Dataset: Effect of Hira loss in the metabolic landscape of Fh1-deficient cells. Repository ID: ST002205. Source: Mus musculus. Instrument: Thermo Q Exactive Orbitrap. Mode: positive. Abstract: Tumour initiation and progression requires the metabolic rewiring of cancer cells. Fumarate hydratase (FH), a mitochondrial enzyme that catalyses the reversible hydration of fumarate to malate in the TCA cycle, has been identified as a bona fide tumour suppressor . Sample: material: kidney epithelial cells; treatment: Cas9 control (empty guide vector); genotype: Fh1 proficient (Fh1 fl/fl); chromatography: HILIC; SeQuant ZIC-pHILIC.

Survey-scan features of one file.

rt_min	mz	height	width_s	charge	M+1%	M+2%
0.05	74.097	2.3e7	12	-	-	-
0.24	74.097	1.1e7	28	-	-	-
0.60	101.071	1.9e7	15	-	-	-
0.73	95.060	5.6e6	49	-	-	-
0.73	104.071	5.6e6	37	-	-	-
0.81	74.097	5.9e6	11	-	-	-
0.97	74.097	4.7e6	7	-	-	-
1.09	74.097	3.9e6	5	-	-	-
1.11	112.087	6.6e6	13	-	-	-
1.11	234.077	5.5e6	65	-	-	-
1.11	445.164	3.4e6	62	-	-	-
1.14	74.097	3.4e6	12	-	-	-
1.26	674.461	6.3e6	7	1	39	9
1.28	750.541	4.8e6	10	1	47	-
1.28	748.525	3.4e6	12	1	75	-
1.30	391.283	1.6e8	13	1	27	3
1.30	436.341	2.9e7	12	1	27	5
1.30	149.023	1.6e7	14	1	9	-
1.30	832.583	6.0e6	13	1	52	-
1.30	190.050	4.7e6	15	1	9	-
1.30	84.284	3.8e6	6	-	-	-
1.30	724.526	3.8e6	14	1	47	-
1.30	818.602	3.6e6	16	1	59	-
1.34	784.583	2.6e7	16	1	46	-
1.34	808.583	2.4e7	16	1	48	-
1.34	782.568	1.8e7	16	1	49	-
1.34	810.598	1.8e7	17	1	48	-
1.34	806.567	1.1e7	14	1	55	-
1.34	834.598	9.1e6	16	1	54	-
1.34	792.587	9.0e6	17	1	56	-
1.34	812.613	8.8e6	18	1	49	-
1.34	766.572	7.1e6	15	1	48	-
1.34	780.552	6.9e6	14	1	52	-
1.34	836.613	5.4e6	18	1	45	-
1.36	758.568	1.1e8	17	1	47	-
1.36	732.552	1.1e8	17	1	45	13
1.36	786.599	1.0e8	18	1	48	-
1.36	730.537	3.6e7	15	1	41	-
1.36	704.521	2.2e7	16	1	42	-
1.36	756.552	1.5e7	15	1	44	-
